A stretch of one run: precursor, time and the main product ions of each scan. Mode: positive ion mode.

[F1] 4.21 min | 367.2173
major: 91.019; 105.037; 117.039; 129.040; 131.056; 133.036; 141.042; 143.058; 145.074; 155.059; 157.075; 167.060; 169.077; 171.092; 181.078; 183.094; 195.095; 209.112.

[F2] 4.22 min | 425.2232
major: 425.223. moderate: 259.078; 407.212. minor: 149.031; 150.981; 168.992; 187.006; 196.991; 205.018; 215.003; 217.100; 225.061; 246.105; 260.081; 313.165; 319.112; 389.200; 408.216.

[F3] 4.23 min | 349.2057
major: 117.039; 128.032; 129.040; 131.057; 141.042; 143.058; 155.060; 156.066; 167.061; 168.067; 169.076; 181.078; 183.094; 193.079; 195.095; 209.112; 223.129; 349.206.

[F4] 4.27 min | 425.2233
major: 425.223. moderate: 259.078; 407.211. minor: 105.037; 117.038; 130.972; 148.986; 149.031; 205.016; 213.069; 217.100; 245.099; 246.105; 259.113; 260.082; 313.163; 389.203; 408.217.

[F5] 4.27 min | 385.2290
major: 91.019; 117.039; 129.041; 131.057; 143.058; 145.038; 145.073; 155.059; 157.074; 167.061; 169.077; 181.078; 207.097. moderate: 156.067; 171.093; 183.092; 197.111; 213.143.

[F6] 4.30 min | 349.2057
major: 105.037; 129.041; 141.043; 143.057; 155.059; 157.075; 167.060; 168.068; 169.076; 181.078; 183.093; 193.079; 195.095; 197.110; 209.111; 233.113; 238.154; 349.205.

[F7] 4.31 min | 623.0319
major: 477.985; 540.004; 558.015; 623.032. moderate: 287.933; 289.929; 299.245; 331.943; 351.950; 353.946; 393.963; 413.970; 415.966; 455.982; 457.978; 475.989; 541.007; 621.349.

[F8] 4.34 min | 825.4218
major: 182.095; 423.207; 424.210; 427.239. moderate: 184.110; 223.129; 234.094; 251.127; 253.142; 382.227; 384.244; 425.222; 428.240; 432.247; 449.274; 451.292; 563.345; 565.362.

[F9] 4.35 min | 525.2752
major: 136.047; 212.217; 407.212; 408.215. moderate: 102.022; 171.053; 189.065; 213.221; 233.074; 237.204; 250.103. minor: 161.068; 199.050; 217.063; 278.099; 355.285; 409.217; 424.311.

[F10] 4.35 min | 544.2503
major: 544.250. moderate: 513.233; 513.729; 522.237; 522.740; 526.237; 526.736; 529.246; 530.250; 535.246; 535.745; 536.245. minor: 504.721; 520.240; 521.244; 527.239; 529.747; 530.755.

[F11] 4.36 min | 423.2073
major: 259.078; 423.207. moderate: 260.081. minor: 130.973; 147.015; 148.986; 175.049; 211.125; 215.084; 243.081; 244.090; 257.099; 261.086; 275.111; 298.142; 299.148; 311.149; 312.155.

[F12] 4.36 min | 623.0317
major: 477.985; 540.004; 558.015; 623.032. moderate: 289.930; 331.942; 351.950; 353.946; 393.963; 413.970; 415.966; 455.982; 457.977; 475.989; 541.006; 621.351. minor: 291.926; 373.954.

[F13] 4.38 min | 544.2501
major: 535.245; 544.250. moderate: 513.232; 513.732; 522.237; 522.739; 526.240; 526.736; 529.243; 529.745; 530.252; 535.743; 536.245. minor: 520.237; 520.738; 527.235; 530.753; 536.740.

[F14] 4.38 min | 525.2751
major: 136.047; 212.218; 407.210. moderate: 102.022; 143.054; 171.051; 189.065; 213.221; 233.075; 237.204; 250.101; 261.073; 278.099; 286.090; 313.271; 355.287; 368.280; 408.218.

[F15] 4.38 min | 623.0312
major: 477.985; 540.004; 558.015; 623.032. moderate: 289.930; 299.246; 331.943; 351.950; 393.963; 413.971; 415.965; 455.982; 457.978; 475.989; 541.007; 621.350. minor: 353.945; 373.956.

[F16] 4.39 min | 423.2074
major: 259.077; 423.207. minor: 105.037; 120.051; 130.973; 133.072; 145.074; 148.986; 166.999; 211.122; 215.082; 243.084; 257.098; 260.081; 299.148; 311.147; 312.156; 413.970.

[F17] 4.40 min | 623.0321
major: 477.985; 540.004; 558.015; 623.032. moderate: 269.922; 289.929; 299.245; 331.943; 351.950; 393.963; 413.970; 415.966; 455.982; 457.977; 475.989; 541.006; 621.349. minor: 290.913.

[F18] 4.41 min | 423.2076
major: 130.972; 259.078; 423.208. moderate: 112.960; 133.073; 148.984; 166.999; 182.094; 211.127; 260.081; 275.110; 393.963; 407.213. minor: 98.942; 131.055; 136.050; 144.018; 415.962.

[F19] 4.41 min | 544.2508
major: 535.246; 544.248. moderate: 120.051; 136.047; 182.097; 263.123; 465.731; 513.234; 513.733; 521.240; 522.234; 522.732; 526.242; 526.737; 529.246; 530.258; 535.745; 536.246.

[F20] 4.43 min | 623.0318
major: 477.985; 540.003; 558.015; 623.031. moderate: 289.929; 331.943; 351.949; 393.962; 413.969; 415.965; 455.981; 457.977; 475.989; 541.005; 621.351. minor: 269.922; 333.939; 353.945.

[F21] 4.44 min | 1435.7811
major: 1435.782. moderate: 966.467. minor: 551.256; 737.859; 760.382; 949.442; 952.444; 953.452; 967.464; 968.475; 1080.560; 1081.546; 1101.502; 1407.789; 1408.792; 1417.768; 1418.779; 1419.781.

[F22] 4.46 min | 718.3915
major: 102.021; 115.055; 136.047; 226.100; 356.233. moderate: 70.026; 86.060; 141.074; 226.198; 231.078; 249.142; 297.143; 302.123; 328.237; 357.237; 541.272; 551.256; 718.392.

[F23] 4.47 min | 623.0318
major: 477.985; 540.003; 623.031. moderate: 289.929; 331.942; 351.950; 393.962; 413.970; 415.966; 455.982; 457.976; 475.988; 541.005; 558.014. minor: 290.914; 353.945; 373.954.

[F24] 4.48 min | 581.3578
major: 182.094; 223.129; 251.126. moderate: 131.056; 136.084; 143.058; 145.074; 157.075; 164.082; 171.093; 181.078; 183.096; 195.095; 209.112; 233.114; 234.094; 252.129; 432.247.

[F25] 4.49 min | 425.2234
major: 425.223. moderate: 259.078. minor: 163.048; 205.062; 217.099; 231.081; 231.117; 241.066; 259.113; 260.081; 280.131; 285.228; 300.156; 301.164; 313.165; 314.171; 363.221; 407.212.

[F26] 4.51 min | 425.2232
major: 425.223. moderate: 259.078; 285.228. minor: 130.973; 149.032; 163.047; 205.062; 217.099; 231.080; 231.118; 259.114; 260.082; 286.230; 300.156; 313.165; 314.172; 363.218; 407.210.

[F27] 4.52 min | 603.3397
major: 380.211; 382.227; 511.274; 603.340. moderate: 182.095; 204.079; 280.071; 288.143; 330.126; 330.154; 381.215; 383.229; 398.193; 414.189; 424.239; 512.277; 585.327; 587.344.

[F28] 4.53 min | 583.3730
major: 182.094; 253.142. moderate: 119.055; 136.084; 143.058; 145.074; 157.075; 164.082; 169.077; 183.096; 209.112; 211.128; 223.129; 225.145; 234.094; 235.130; 251.126; 254.145.

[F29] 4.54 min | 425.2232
major: 425.223. moderate: 259.078; 285.229. minor: 130.973; 148.986; 166.998; 205.061; 231.118; 254.230; 259.115; 260.083; 280.132; 300.157; 313.166; 314.172; 363.229; 407.212; 423.207.

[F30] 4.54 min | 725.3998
major: 102.022; 115.055; 136.047; 226.100; 240.215; 342.253; 370.250; 725.399. moderate: 70.026; 86.060; 198.103; 231.078; 302.121; 371.255; 389.174; 540.772; 541.270; 716.894.

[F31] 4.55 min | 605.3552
major: 382.227; 605.355. moderate: 204.079; 290.159; 380.211; 383.230; 424.239; 511.276; 587.344; 603.340. minor: 182.094; 253.142; 288.143; 330.126; 381.215; 425.243; 513.291; 588.348.

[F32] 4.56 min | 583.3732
major: 182.094; 253.142. moderate: 136.084; 143.058; 145.074; 157.075; 164.082; 169.077; 183.096; 209.112; 211.128; 223.129; 225.145; 234.094; 235.130; 251.126; 254.145; 270.170.

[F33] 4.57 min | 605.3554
major: 380.211; 382.227; 603.340; 605.355. moderate: 204.079; 288.143; 290.157; 381.214; 383.229; 424.238; 511.274; 587.345; 588.347. minor: 182.095; 378.232; 422.222; 513.289; 585.328.

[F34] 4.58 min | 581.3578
major: 182.094. moderate: 119.055; 136.084; 143.058; 145.073; 157.075; 164.082; 169.077; 171.092; 181.078; 183.096; 209.112; 211.128; 223.129; 225.145; 234.095; 251.127; 253.142.

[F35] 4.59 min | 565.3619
major: 182.094; 251.126; 253.142. moderate: 131.056; 136.084; 143.058; 145.073; 157.075; 169.076; 171.093; 183.095; 209.112; 211.127; 223.129; 225.145; 234.095; 235.130; 432.246.

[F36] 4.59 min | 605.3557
major: 380.211; 382.227; 603.340; 605.354. moderate: 204.079; 288.143; 290.159; 330.156; 381.214; 383.230; 424.239; 511.273; 512.280; 513.289; 585.329; 587.345. minor: 378.229; 588.347.

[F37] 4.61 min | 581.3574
major: 182.094; 253.142. moderate: 119.054; 136.084; 143.058; 145.074; 157.075; 164.082; 169.077; 171.092; 183.096; 209.112; 211.128; 223.129; 225.144; 234.094; 235.130; 251.126.

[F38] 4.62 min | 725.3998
major: 102.021; 115.055; 136.048; 226.100; 254.232; 356.270; 384.265. moderate: 70.027; 84.008; 169.073; 198.103; 227.101; 231.080; 235.127; 385.269; 533.759; 716.896; 725.400.

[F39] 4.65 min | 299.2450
major: 136.903; 154.916; 172.928; 190.940. moderate: 91.019; 93.035; 95.051; 105.037; 118.891; 129.041; 131.056; 143.061; 159.093; 173.024; 192.935; 228.960; 246.970; 299.242.

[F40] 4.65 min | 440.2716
major: 299.245. moderate: 95.051; 105.037; 119.054; 131.056; 143.058; 145.074; 157.075; 159.091; 169.076; 171.093; 183.094; 185.109; 195.096; 197.112; 211.128; 243.213; 300.249.

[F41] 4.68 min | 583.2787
major: 485.298; 486.301. moderate: 171.094; 182.095; 183.096; 209.111; 225.146; 441.307; 487.305. minor: 131.058; 143.058; 157.076; 159.091; 211.128; 251.127; 253.141; 442.313; 558.017.

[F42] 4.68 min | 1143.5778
major: 485.300. moderate: 299.243; 486.302; 487.306; 583.275; 751.381; 751.883; 752.385. minor: 133.072; 171.093; 182.093; 226.098; 493.247; 506.322; 584.284; 733.414; 743.396; 753.389.

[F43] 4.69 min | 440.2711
major: 299.245. moderate: 268.248; 300.248. minor: 81.032; 85.066; 95.051; 98.950; 109.069; 123.087; 137.103; 143.057; 145.073; 154.985; 159.090; 183.094; 243.215; 269.251; 301.253.

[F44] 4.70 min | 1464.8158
major: 1464.817. moderate: 966.464; 967.463. minor: 226.098; 389.175; 440.271; 485.298; 949.439; 952.447; 968.469; 1063.530; 1080.544; 1081.547; 1435.815; 1436.837; 1445.798; 1446.796; 1447.794.

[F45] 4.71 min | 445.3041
major: 93.035; 105.037; 119.055; 131.056; 133.072; 143.058; 145.074; 147.090; 157.075; 159.092; 169.076; 171.092; 183.094; 185.109; 195.095; 197.111; 209.112; 445.304.

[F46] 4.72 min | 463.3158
major: 105.037; 107.053; 119.055; 131.056; 133.072; 143.058; 145.074; 147.089; 157.075; 159.092; 171.092; 173.109; 183.094; 185.109; 197.111; 199.127; 211.128; 223.129.

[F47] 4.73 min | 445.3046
major: 93.035; 105.037; 119.054; 131.057; 133.073; 143.058; 145.074; 157.075; 159.092; 169.075; 171.093; 173.108; 183.094; 185.110; 195.095; 197.111; 209.112; 445.304.

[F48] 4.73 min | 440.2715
major: 299.245. moderate: 268.248; 300.248. minor: 81.033; 85.066; 95.052; 98.951; 109.069; 123.086; 123.988; 131.057; 137.104; 145.075; 154.984; 197.111; 269.253; 301.253; 437.189.

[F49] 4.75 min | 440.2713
major: 299.244. moderate: 268.248; 300.249. minor: 93.035; 95.051; 105.038; 109.070; 131.056; 133.072; 145.073; 154.984; 157.075; 159.092; 195.094; 269.253; 301.254; 437.187; 438.191.

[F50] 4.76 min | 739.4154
major: 102.022; 115.055; 136.047; 226.100; 398.282; 739.415. moderate: 198.102; 231.079; 268.248; 356.269; 370.285; 384.266; 389.173; 540.769; 547.778; 730.407; 730.908; 731.408.

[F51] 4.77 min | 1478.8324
major: 1478.831. moderate: 966.463. minor: 226.101; 389.175; 949.443; 967.465; 968.467; 981.486; 1080.546; 1081.545; 1082.551; 1449.826; 1450.831; 1459.818; 1460.809; 1461.817; 1462.814; 1463.816.

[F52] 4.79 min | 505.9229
major: 84.008; 102.021; 115.056; 136.048; 299.246; 489.205; 502.703. moderate: 268.248; 450.168; 458.677; 459.178; 467.189; 467.691; 472.180; 480.196; 480.684; 481.189; 503.206.

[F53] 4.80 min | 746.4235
major: 102.022; 115.055; 136.047; 226.099; 384.266; 746.423. moderate: 70.026; 198.102; 227.103; 231.079; 254.232; 356.270; 385.270; 389.173; 554.785; 555.286; 732.926; 737.918.

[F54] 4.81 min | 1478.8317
major: 1478.831. moderate: 966.461; 967.466. minor: 226.100; 758.392; 948.443; 949.455; 968.470; 994.492; 1080.544; 1081.546; 1459.819; 1460.814; 1461.807; 1462.808; 1463.828; 1464.818; 1475.831.

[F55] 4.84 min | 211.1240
major: 70.025; 98.026; 114.060; 138.099; 154.047; 183.126; 211.122. moderate: 72.005; 86.028; 86.060; 125.044; 129.040; 153.038; 155.052; 155.125; 165.112; 169.074; 194.092.

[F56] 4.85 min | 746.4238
major: 102.022; 115.055; 136.048; 226.100. moderate: 70.026; 86.061; 198.103; 227.102; 231.079; 254.233; 268.248; 384.266; 389.173; 398.283; 547.777; 554.785; 555.286; 746.422.

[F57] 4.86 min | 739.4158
major: 102.022; 115.055; 136.047; 226.100; 268.247; 398.282; 644.010; 739.414. moderate: 86.061; 198.103; 227.102; 249.142; 370.288; 380.270; 389.175; 399.284; 540.769; 730.910.

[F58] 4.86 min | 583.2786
major: 485.298; 486.302. moderate: 182.094; 441.305; 442.310; 483.282; 487.306. minor: 133.073; 145.075; 197.110; 211.126; 371.226; 372.222; 423.294; 424.303; 467.289; 484.281; 558.011.

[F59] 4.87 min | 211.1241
major: 70.026; 98.026; 114.061; 138.100; 154.047; 183.126; 211.125. moderate: 72.005; 86.061; 111.994; 127.055; 139.102; 150.042; 153.038; 155.056; 155.129; 166.099; 194.094.

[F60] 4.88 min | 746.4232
major: 102.022; 115.055; 136.047; 226.100. moderate: 70.026; 86.061; 198.103; 227.102; 231.080; 249.143; 254.231; 268.248; 370.286; 384.265; 389.175; 398.283; 547.778; 746.421.

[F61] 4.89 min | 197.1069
major: 70.026; 98.026; 124.082; 154.048; 169.108. moderate: 72.042; 100.041; 109.044; 111.995; 126.048; 137.042; 141.111; 151.096; 153.041; 155.053; 180.073; 195.095; 197.106.

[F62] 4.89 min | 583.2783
major: 485.298; 486.302. moderate: 182.095; 441.308; 483.283; 487.306. minor: 93.036; 136.082; 145.075; 147.089; 371.224; 372.231; 423.292; 442.311; 473.280; 484.286; 501.264; 558.020.

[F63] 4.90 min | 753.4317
major: 115.055; 136.047; 226.100; 398.282; 753.431. moderate: 70.026; 102.022; 198.101; 227.103; 231.079; 268.248; 370.286; 389.174; 399.286; 554.784; 555.285; 620.308; 739.935.

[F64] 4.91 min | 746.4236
major: 102.022; 115.055; 136.047; 226.100; 743.384; 743.884; 744.385. moderate: 84.007; 198.103; 231.079; 384.267; 389.177; 398.281; 559.742; 721.374; 721.867; 744.887; 746.424.

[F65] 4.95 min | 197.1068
major: 70.026; 98.026; 124.082; 154.048; 169.108; 197.107. moderate: 72.042; 100.042; 123.057; 125.083; 136.070; 137.043; 141.110; 153.040; 155.051; 180.079. minor: 116.954; 149.079.

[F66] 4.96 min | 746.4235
major: 102.022; 115.055; 136.047; 226.100; 282.264; 412.299. moderate: 70.026; 86.061; 198.102; 231.078; 249.144; 384.303; 389.173; 413.301; 540.768; 541.267; 737.915; 746.422.

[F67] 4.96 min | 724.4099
major: 102.021; 115.055; 136.047; 226.100; 368.269. moderate: 70.026; 141.074; 198.103; 227.103; 231.078; 249.143; 302.121; 389.173; 540.769; 541.270; 620.306; 637.337; 724.410.

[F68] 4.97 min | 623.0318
major: 477.985; 540.004; 558.014; 623.032. moderate: 289.930; 331.943; 351.949; 393.963; 413.970; 415.965; 455.982; 457.977; 475.989; 541.007. minor: 290.914; 311.934; 353.944; 395.959.

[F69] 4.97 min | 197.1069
major: 70.026; 98.026; 124.082; 154.048; 169.109. moderate: 72.042; 100.042; 113.043; 126.049; 141.110; 153.040; 155.048; 195.090; 197.108. minor: 116.956; 125.086; 137.042; 180.078.

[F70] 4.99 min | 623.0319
major: 477.985; 540.003; 558.015; 623.031. moderate: 289.931; 331.942; 351.950; 393.963; 413.970; 415.965; 455.982; 457.978; 475.988; 541.007. minor: 269.920; 333.938; 353.946; 395.959.

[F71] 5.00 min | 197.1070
major: 70.026; 98.026; 124.082; 154.048; 169.110; 197.107. moderate: 72.042; 98.941; 100.042; 127.056; 137.041; 141.110; 153.041; 195.091. minor: 136.071; 155.053.

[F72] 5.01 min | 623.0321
major: 477.985; 540.004; 558.015; 623.031. moderate: 269.921; 287.934; 289.929; 331.942; 351.950; 393.962; 413.970; 415.965; 455.982; 457.977; 475.988; 541.007. minor: 290.913; 353.946.

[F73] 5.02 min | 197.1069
major: 98.026; 154.047. moderate: 70.026; 72.042; 100.042; 124.082; 141.110; 153.040; 169.110; 197.107. minor: 110.030; 125.043; 125.084; 152.083; 155.050; 195.087.

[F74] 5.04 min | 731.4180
major: 102.021; 115.055; 136.047; 226.100; 382.287. moderate: 70.027; 84.009; 86.060; 198.102; 231.079; 249.143; 383.291; 389.173; 540.769; 541.272; 620.305; 637.334; 731.418.

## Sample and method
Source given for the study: Skin microbe isolates
Acquired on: impact HD
Setting: human skin isolate
Material: culture extract of skin isolate
Medium: TSB
Extract: SPE HLB, 100% MeOH elution
Study: Human Skin Microbiome Isolates
Tags: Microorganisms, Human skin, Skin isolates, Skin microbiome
